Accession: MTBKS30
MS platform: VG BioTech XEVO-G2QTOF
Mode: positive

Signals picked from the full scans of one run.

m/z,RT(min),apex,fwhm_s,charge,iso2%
836.288,4.02,9.2e2,3,-,-
345.148,4.02,6.2e2,2,-,-
219.102,4.03,8.7e2,2,-,-
582.151,4.03,5.5e2,2,-,-
284.130,4.04,6.6e2,3,1,-
158.961,4.05,1.1e3,38,-,-
158.003,4.05,5.0e2,5,-,-
226.180,4.06,1.1e3,4,-,-
182.191,4.06,9.6e2,5,-,-
303.050,4.07,3.9e4,4,1,2
465.103,4.07,2.6e4,4,1,5
301.033,4.07,6.9e2,5,-,-
449.108,4.12,1.3e5,5,1,-
287.055,4.12,6.9e3,5,-,-
897.211,4.12,4.3e3,3,1,15
452.120,4.12,9.2e2,3,1,-
191.144,4.12,8.0e2,7,-,-
448.102,4.12,6.8e2,5,-,-
447.086,4.14,5.0e2,3,-,-
314.136,4.15,5.4e2,3,-,-
175.148,4.17,5.1e2,7,-,-
839.301,4.17,4.5e2,5,-,-
653.154,4.18,4.6e2,4,1,-
595.182,4.19,5.7e2,5,-,-
595.171,4.20,7.4e2,4,1,-
671.166,4.20,6.4e2,4,-,-
834.272,4.21,1.2e3,4,1,-
581.207,4.22,1.1e3,4,1,-
552.107,4.25,9.1e2,4,-,-
291.098,4.27,2.1e3,4,-,-
245.092,4.27,1.0e3,4,-,-
273.088,4.28,7.9e2,4,-,-
209.154,4.30,6.9e3,4,1,-
627.177,4.30,4.8e3,5,1,9
609.166,4.30,3.9e3,4,1,-
371.206,4.30,2.9e3,4,1,-
579.191,4.30,1.2e3,8,1,-
254.153,4.30,9.3e2,2,-,-
151.111,4.30,5.8e2,4,-,-
529.211,4.31,6.5e2,5,-,-
655.176,4.32,8.7e2,5,-,-
650.237,4.32,5.0e2,3,-,-
637.160,4.33,8.2e2,5,1,-
483.204,4.35,1.5e3,4,1,-
191.143,4.39,1.2e4,4,1,-
133.101,4.39,4.7e3,4,-,-
287.055,4.39,3.8e3,5,-,-
409.162,4.39,1.6e3,7,-,-
137.096,4.39,1.4e3,5,-,-
581.201,4.40,1.2e3,5,1,-
317.064,4.42,1.1e3,4,-,-
469.145,4.42,6.5e2,3,1,-
448.218,4.42,4.7e2,4,-,-
479.118,4.43,1.1e3,4,-,-
648.213,4.44,9.6e3,3,1,-
649.215,4.44,3.1e3,4,-,-
210.155,4.44,6.9e2,8,-,-
609.164,4.46,1.4e3,4,-,-
835.273,4.48,1.2e3,6,-,-
604.256,4.48,8.8e2,4,1,-
583.220,4.48,6.7e2,5,-,-
433.113,4.49,1.7e4,4,1,6
834.277,4.49,3.9e3,4,1,17
271.061,4.49,1.1e3,6,-,-
416.263,4.52,1.2e3,8,1,-
191.143,4.54,1.2e4,5,1,-
133.101,4.54,5.9e3,5,-,-
409.161,4.54,3.6e3,5,1,-
137.095,4.54,3.0e3,6,-,-
371.208,4.54,1.6e3,6,1,-
416.266,4.54,1.2e3,7,1,-
637.252,4.54,9.4e2,6,-,-
778.260,4.54,8.7e2,4,1,-
149.132,4.54,6.4e2,6,-,-
173.132,4.54,5.9e2,6,-,-
393.184,4.54,4.5e2,7,-,-
211.169,4.56,1.5e3,4,-,-
463.124,4.58,1.1e4,3,1,-
705.234,4.59,1.5e3,4,1,-
535.103,4.59,6.9e2,5,-,-
535.111,4.60,7.1e2,6,-,-
119.085,4.65,6.2e2,3,-,-
604.257,4.66,1.5e3,4,1,-
650.224,4.66,6.1e2,3,-,-
632.217,4.67,1.2e4,5,1,-
648.202,4.67,1.1e3,5,1,-
648.226,4.67,5.4e2,6,-,-
449.108,4.68,2.6e3,4,1,-
649.220,4.69,5.4e2,6,-,-
535.214,4.71,7.6e2,2,-,-
545.203,4.72,7.1e2,4,-,-
834.280,4.72,5.4e2,3,1,-
514.288,4.72,5.2e2,4,-,-
175.148,4.72,4.8e2,5,-,-
643.172,4.74,5.9e2,3,1,-
457.209,4.74,8.5e2,5,-,-
705.232,4.74,5.9e2,3,1,15
191.142,4.75,8.4e2,11,-,-
630.205,4.75,5.4e2,2,-,-
818.280,4.77,4.5e3,6,-,-
565.213,4.77,8.7e2,5,1,-
820.283,4.77,6.3e2,9,1,-
648.212,4.80,2.6e4,4,1,14
761.260,4.82,7.5e3,5,1,15
662.249,4.82,2.2e3,4,1,16
834.276,4.83,1.2e4,5,1,16
820.268,4.83,4.6e2,7,-,-
690.222,4.85,2.2e3,4,1,10
819.284,4.85,2.1e3,10,-,-
562.411,4.85,7.0e2,3,-,-
110.020,4.85,4.6e2,16,-,-
777.253,4.89,9.0e3,4,1,-
359.280,4.89,1.3e3,5,-,-
609.164,4.90,8.7e2,4,1,-
483.199,4.90,6.2e2,4,-,-
191.142,4.94,1.4e3,4,-,-
439.188,4.94,6.0e2,4,-,-
321.242,4.94,5.7e2,4,1,-
439.203,4.94,5.6e2,5,-,-
439.195,4.95,1.0e3,5,-,-
620.252,4.97,2.3e3,4,1,-
834.276,4.98,3.4e3,4,1,13
158.002,5.03,5.5e2,23,-,-
111.020,5.04,8.4e2,4,-,-
607.149,5.09,1.2e4,5,1,11
527.192,5.09,8.1e3,5,1,8
625.159,5.09,6.6e3,4,1,10
509.180,5.09,4.1e3,5,1,7
491.172,5.09,5.4e2,4,-,-
545.203,5.11,1.0e3,6,1,12
725.374,5.11,8.9e2,6,-,-
191.139,5.11,4.8e2,7,-,-
632.217,5.12,1.9e4,4,1,8
626.159,5.12,1.2e3,6,-,-
634.237,5.12,6.5e2,4,-,-
1256.384,5.12,5.0e2,3,-,-
613.194,5.13,2.3e3,4,1,-
818.280,5.18,4.4e3,4,1,-
563.196,5.18,2.8e3,5,1,9
510.179,5.18,8.7e2,4,-,-
648.179,5.18,7.6e2,6,-,-
491.168,5.19,1.3e3,6,1,-
481.182,5.22,5.1e2,6,-,-
646.251,5.22,5.1e2,4,1,-
761.259,5.26,1.5e4,4,1,14
509.180,5.27,3.7e3,10,1,11
636.321,5.27,5.3e2,4,-,-
818.279,5.28,3.1e3,6,1,-
611.167,5.30,1.1e3,7,-,-
819.293,5.30,6.7e2,6,-,-
591.154,5.32,3.3e4,6,1,10
609.165,5.32,1.1e4,6,-,-
511.197,5.32,5.9e3,6,1,-
493.186,5.32,4.9e3,6,1,-
1137.365,5.32,4.2e3,6,1,-
1138.363,5.32,2.8e3,5,-,-
483.203,5.32,2.3e3,6,-,-
465.191,5.32,2.0e3,6,1,-
529.206,5.32,6.0e2,6,-,-
553.245,5.38,1.3e3,3,-,-
630.273,5.38,5.2e2,8,-,-
648.410,5.41,1.4e3,4,1,-
565.210,5.43,2.5e3,4,1,-
466.262,5.46,1.8e3,4,-,-
639.192,5.47,1.4e3,3,1,10
487.192,5.47,1.1e3,2,-,-
527.192,5.53,2.7e4,6,1,7
625.161,5.53,1.4e4,6,1,11
545.203,5.53,7.3e3,6,1,6
509.182,5.53,3.2e3,9,1,-
666.186,5.53,1.8e3,6,-,-
1249.312,5.53,1.6e3,8,1,27
1169.355,5.53,1.2e3,4,1,19
1153.345,5.53,8.9e2,4,-,-
509.179,5.55,2.3e3,10,-,-
510.175,5.55,5.4e2,4,-,-
525.270,5.57,1.4e3,3,1,-
499.198,5.57,6.6e2,8,1,-
607.150,5.58,3.0e3,5,1,14
674.229,5.64,1.5e3,4,-,-
588.278,5.66,4.8e2,3,-,-
588.264,5.67,1.1e3,2,1,-
158.003,5.67,5.0e2,12,-,-
565.139,5.70,4.6e2,3,-,-
509.182,5.71,7.6e3,4,1,-
527.193,5.71,3.6e3,4,1,-
636.322,5.71,2.7e3,4,1,8
539.194,5.71,7.4e2,4,-,-
459.165,5.71,5.4e2,3,-,-
565.149,5.71,5.2e2,4,1,-
529.209,5.72,4.8e3,4,1,5
636.333,5.72,1.2e3,4,-,-
544.219,5.72,7.3e2,4,-,-
493.184,5.72,5.0e2,3,-,-
511.197,5.73,2.6e3,4,1,-
503.214,5.75,6.1e2,4,-,-
111.020,5.78,9.3e2,15,-,-
690.218,5.79,1.0e3,3,1,22
158.961,5.79,8.0e2,17,-,-
597.201,5.80,4.5e3,4,1,13
612.167,5.87,9.2e2,8,-,-
651.181,5.87,4.6e2,8,-,-
609.164,5.89,4.1e4,7,1,13
483.201,5.89,2.0e4,7,1,5
1137.361,5.89,1.4e4,7,1,23
511.197,5.89,6.5e3,7,1,-
529.206,5.89,5.6e3,6,1,6
1119.350,5.89,3.4e3,7,1,29
650.188,5.89,2.0e3,7,-,-
1217.328,5.89,1.0e3,7,1,-
459.164,5.89,5.0e2,7,-,-
612.153,5.89,4.9e2,8,-,-
1022.383,5.89,4.6e2,6,-,-
650.208,5.93,6.5e2,9,-,-
563.194,6.00,1.3e3,6,1,15
610.161,6.01,5.7e2,4,-,-
509.181,6.03,3.1e3,4,1,-
544.218,6.03,1.3e3,4,-,-
491.176,6.03,6.0e2,4,-,-
565.145,6.03,5.6e2,5,-,-
211.132,6.07,6.1e2,4,1,-
609.155,6.07,5.2e2,2,-,-
623.198,6.10,8.8e2,4,-,-
158.002,6.12,5.1e2,4,-,-
483.237,6.13,8.0e2,3,1,-
400.358,6.16,1.1e3,3,-,-
158.002,6.19,4.9e2,31,-,-
401.362,6.20,5.0e2,3,-,-
226.180,6.20,6.4e2,2,1,-
674.230,6.26,3.4e3,4,1,-
158.961,6.30,8.9e2,27,1,-
707.365,6.30,1.5e3,3,1,10
545.220,6.34,5.0e2,4,-,-
509.179,6.34,1.6e3,4,1,-
544.216,6.35,1.2e3,3,-,-
293.211,6.38,4.8e2,4,-,-
529.203,6.41,4.9e2,3,1,-
465.226,6.42,1.7e3,3,1,-
674.224,6.45,6.4e2,3,1,-
709.375,6.48,9.9e2,1,1,20
425.307,6.48,5.8e2,2,-,-
529.193,6.48,9.0e2,2,1,12
443.319,6.48,5.7e2,1,-,-
691.367,6.48,5.0e2,4,-,-
709.381,6.49,1.5e3,3,-,-
589.214,6.49,5.3e2,2,-,-
589.205,6.51,4.8e2,5,-,-
511.197,6.62,4.4e3,5,1,-
449.195,6.62,8.7e2,4,-,-
529.227,6.62,8.0e2,5,-,-
1021.382,6.62,6.0e2,4,-,-
493.186,6.64,2.5e4,4,1,3
527.192,6.64,2.1e4,4,1,-
509.179,6.64,1.4e3,4,-,-
333.086,6.64,6.2e2,5,-,-
325.085,6.64,5.7e2,6,2,-
549.151,6.65,1.4e3,5,1,-
495.200,6.74,4.6e2,3,-,-
158.961,6.77,7.6e2,17,-,-
509.183,6.78,1.1e3,3,-,-
527.193,6.81,8.0e2,1,-,-
158.005,6.83,5.1e2,3,-,-
509.184,6.85,5.3e2,4,-,-
184.985,6.90,4.9e2,4,-,-
158.002,6.95,5.6e2,12,-,-
279.093,7.02,7.7e2,3,-,-
177.054,7.46,2.3e3,5,1,-
149.023,7.46,1.9e3,4,1,-
511.196,7.72,3.6e4,5,1,8
1021.384,7.72,1.5e3,5,1,-
493.184,7.72,1.4e3,5,1,-
528.222,7.72,1.3e3,5,-,-
549.151,7.72,1.1e3,5,1,10
552.221,7.72,6.7e2,5,1,-
308.115,7.72,5.4e2,4,-,-
304.575,7.72,5.0e2,6,2,-
325.088,7.75,1.2e3,7,2,-
511.205,7.86,5.2e2,1,-,-
158.961,7.91,4.7e2,10,-,-
184.985,8.05,5.9e2,14,-,-
183.080,8.10,1.3e3,3,1,-
158.960,8.30,4.7e2,3,-,-
184.985,8.33,6.7e2,23,-,-
110.020,8.42,1.8e3,2,-,-
518.325,8.53,7.8e2,4,1,-
90.506,8.55,4.6e2,6,-,-
279.233,8.63,5.5e2,2,-,-
90.505,9.07,6.3e2,5,-,-
520.340,9.12,9.5e2,6,1,-
520.348,9.14,7.1e2,1,-,-
478.292,9.30,5.1e2,4,-,-
520.340,9.32,7.8e2,4,-,-
139.987,9.57,5.9e2,31,-,-
90.508,9.59,5.2e2,3,-,-
354.411,9.60,5.1e2,4,-,-
90.505,9.60,6.8e2,5,-,-
255.232,9.65,4.8e2,6,-,-
354.406,9.66,6.1e2,7,-,-
111.523,9.71,5.3e2,1,-,-
454.291,9.82,6.2e2,3,-,-
496.341,9.86,1.7e3,4,-,-
497.345,9.88,5.5e2,3,-,-
184.985,9.92,8.6e2,28,-,-
139.988,10.10,6.8e2,6,-,-
90.508,10.11,5.1e2,3,-,-
186.980,10.11,4.7e2,5,-,-
149.023,10.11,1.0e3,4,-,-
184.985,10.15,9.8e2,8,-,-
184.985,10.43,8.8e2,18,-,-
90.505,10.44,6.1e2,17,-,-
163.038,10.45,4.9e2,2,-,-
283.262,10.51,7.3e2,19,-,-
186.982,10.57,5.2e2,3,-,-
283.262,10.59,6.2e2,9,1,-
186.981,10.70,5.0e2,9,-,-
111.020,10.73,5.1e3,119,-,-
90.505,10.74,8.2e2,6,-,-
112.018,10.75,2.1e3,9,-,-
184.986,10.75,1.0e3,9,-,-
111.521,10.75,7.3e2,10,-,-
280.264,10.86,5.1e2,3,-,-
570.597,10.87,6.5e2,4,-,-
109.521,10.89,7.4e2,19,-,-
249.258,10.89,5.2e2,7,-,-
255.233,10.89,4.9e2,6,-,-
598.631,10.90,1.7e3,3,1,-
377.325,10.90,7.9e2,7,-,-
570.458,10.90,6.0e2,7,-,-
255.230,10.90,4.8e2,11,-,-
526.434,10.90,4.7e2,8,1,-
465.369,10.90,4.7e2,8,-,-
267.268,10.91,5.5e3,8,1,-
503.335,10.91,7.2e2,10,-,-
482.404,10.93,7.0e2,8,-,-
377.334,10.93,6.8e2,8,1,-
297.240,10.93,6.0e2,11,-,-
421.351,10.93,5.7e2,9,-,-
154.990,10.93,5.6e2,20,-,-
181.122,10.94,5.9e2,7,-,-
415.281,10.94,5.7e2,8,-,-
614.481,10.94,4.5e2,5,-,-
283.263,10.95,3.7e3,13,1,-
599.410,10.95,5.6e2,7,-,-
85.076,11.00,1.7e3,18,-,-
438.379,11.00,5.0e2,10,-,-
210.121,11.00,4.9e2,12,-,-
110.020,11.02,1.1e4,19,-,-
793.242,11.02,3.0e3,5,1,-
282.910,11.02,7.1e2,20,-,-
731.137,11.02,7.1e2,3,-,-
365.188,11.02,6.9e2,3,-,-
181.988,11.02,4.8e2,17,-,-
394.566,11.02,4.7e2,4,-,-
110.521,11.03,1.4e3,19,-,-
338.341,11.05,4.5e3,5,-,-
281.247,11.05,1.2e3,15,-,-
149.023,11.05,8.7e2,16,-,-
256.264,11.08,3.3e3,6,-,-
270.278,11.08,1.6e3,5,-,-
621.269,11.11,9.8e3,4,1,-
620.263,11.11,4.4e3,4,-,-
101.071,11.11,3.0e3,26,1,-
89.506,11.11,2.8e3,19,-,-
109.022,11.11,8.6e2,15,-,-
98.511,11.11,6.6e2,14,-,-
282.278,11.13,4.8e3,7,-,-
190.957,11.13,3.2e3,111,-,-
170.985,11.13,4.5e2,15,-,-
149.930,11.15,2.9e3,111,-,-
147.931,11.15,2.9e3,111,-,-
146.980,11.15,6.7e2,32,-,-
188.957,11.16,3.3e3,111,-,-
593.277,11.19,8.3e3,5,1,7
592.271,11.19,1.6e3,5,-,-
245.115,11.26,5.3e2,5,-,-
441.220,11.27,7.5e2,4,1,-
354.405,11.28,5.3e2,21,-,-
338.342,11.30,2.8e3,5,1,-
142.122,11.30,1.4e3,46,1,-
104.107,11.30,8.2e2,20,-,-
384.347,11.31,8.3e2,5,-,-
153.139,11.31,5.1e2,35,-,-
184.133,11.31,4.8e2,24,-,-
422.301,11.33,8.8e2,8,-,-
224.165,11.33,7.8e2,23,-,-
171.148,11.33,5.5e2,43,-,-
393.220,11.35,2.3e3,6,-,-
128.107,11.35,5.2e2,16,-,-
525.225,11.35,4.9e2,9,-,-
607.292,11.41,3.5e4,4,1,-
606.285,11.41,4.2e3,4,-,-
645.250,11.41,3.4e3,4,1,10
655.279,11.41,5.0e2,3,-,-
610.305,11.41,4.9e2,4,-,-
281.296,11.48,8.9e2,7,-,-
391.283,11.52,3.9e3,6,1,-
429.240,11.52,3.4e3,6,1,-
149.023,11.52,9.0e2,6,-,-
853.565,11.55,2.3e3,12,-,-
897.590,11.55,1.9e3,10,1,-
